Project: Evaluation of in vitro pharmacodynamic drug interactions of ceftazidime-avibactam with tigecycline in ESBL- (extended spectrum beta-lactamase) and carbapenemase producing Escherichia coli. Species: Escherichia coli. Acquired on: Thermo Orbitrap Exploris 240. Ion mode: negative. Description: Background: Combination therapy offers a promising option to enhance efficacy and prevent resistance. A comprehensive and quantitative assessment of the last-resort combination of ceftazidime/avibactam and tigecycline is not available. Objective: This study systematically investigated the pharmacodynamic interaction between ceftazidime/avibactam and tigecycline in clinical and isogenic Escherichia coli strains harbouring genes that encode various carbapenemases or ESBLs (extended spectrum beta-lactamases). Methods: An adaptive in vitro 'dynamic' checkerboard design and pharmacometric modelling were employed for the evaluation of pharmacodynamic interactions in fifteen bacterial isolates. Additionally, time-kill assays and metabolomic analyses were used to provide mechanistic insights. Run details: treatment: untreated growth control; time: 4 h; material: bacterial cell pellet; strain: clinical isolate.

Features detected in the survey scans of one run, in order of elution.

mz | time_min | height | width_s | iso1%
171.007 | 12.00 | 1.4e5 | 6 | -
99.009 | 12.01 | 1.3e6 | 6 | -
134.895 | 12.01 | 7.0e5 | 11 | -
294.984 | 12.01 | 1.1e5 | 7 | -
217.945 | 12.01 | 9.8e4 | 8 | -
176.843 | 12.01 | 8.2e4 | 23 | -
61.018 | 12.04 | 2.0e6 | 3 | -
229.012 | 12.05 | 3.0e5 | 6 | 5
401.016 | 12.06 | 9.6e4 | 8 | -
61.018 | 12.07 | 1.9e6 | 2 | -
61.018 | 12.10 | 1.9e6 | 3 | -
145.014 | 12.10 | 3.2e5 | 5 | 6
101.025 | 12.10 | 1.5e5 | 6 | -
606.074 | 12.12 | 7.0e5 | 6 | 17
155.002 | 12.12 | 5.4e5 | 7 | -
116.929 | 12.12 | 5.4e5 | 12 | -
628.056 | 12.12 | 1.4e5 | 6 | 19
302.534 | 12.12 | 9.5e4 | 6 | 19
83.025 | 12.13 | 3.1e5 | 3 | -
131.035 | 12.14 | 2.1e5 | 4 | -
117.019 | 12.15 | 1.7e6 | 3 | -
172.958 | 12.18 | 2.8e5 | 23 | -
131.035 | 12.18 | 2.8e5 | 4 | 7
117.019 | 12.19 | 1.4e6 | 3 | -
119.947 | 12.19 | 9.0e4 | 22 | -
306.050 | 12.20 | 2.1e5 | 8 | 11
243.099 | 12.20 | 9.6e4 | 5 | 15
146.966 | 12.21 | 1.8e6 | 23 | -
196.994 | 12.21 | 1.2e5 | 23 | -
155.002 | 12.23 | 5.6e5 | 5 | 3
106.041 | 12.30 | 1.7e5 | 3 | -
65.015 | 12.30 | 1.6e5 | 19 | -
132.868 | 12.33 | 3.1e5 | 14 | -
278.001 | 12.34 | 1.2e5 | 25 | -
61.018 | 12.35 | 2.0e6 | 3 | -
232.925 | 12.35 | 8.1e4 | 23 | -
393.542 | 12.36 | 3.5e5 | 7 | 6
562.048 | 12.36 | 2.7e5 | 4 | 20
766.107 | 12.36 | 2.0e5 | 10 | 27
134.865 | 12.36 | 1.6e5 | 24 | -
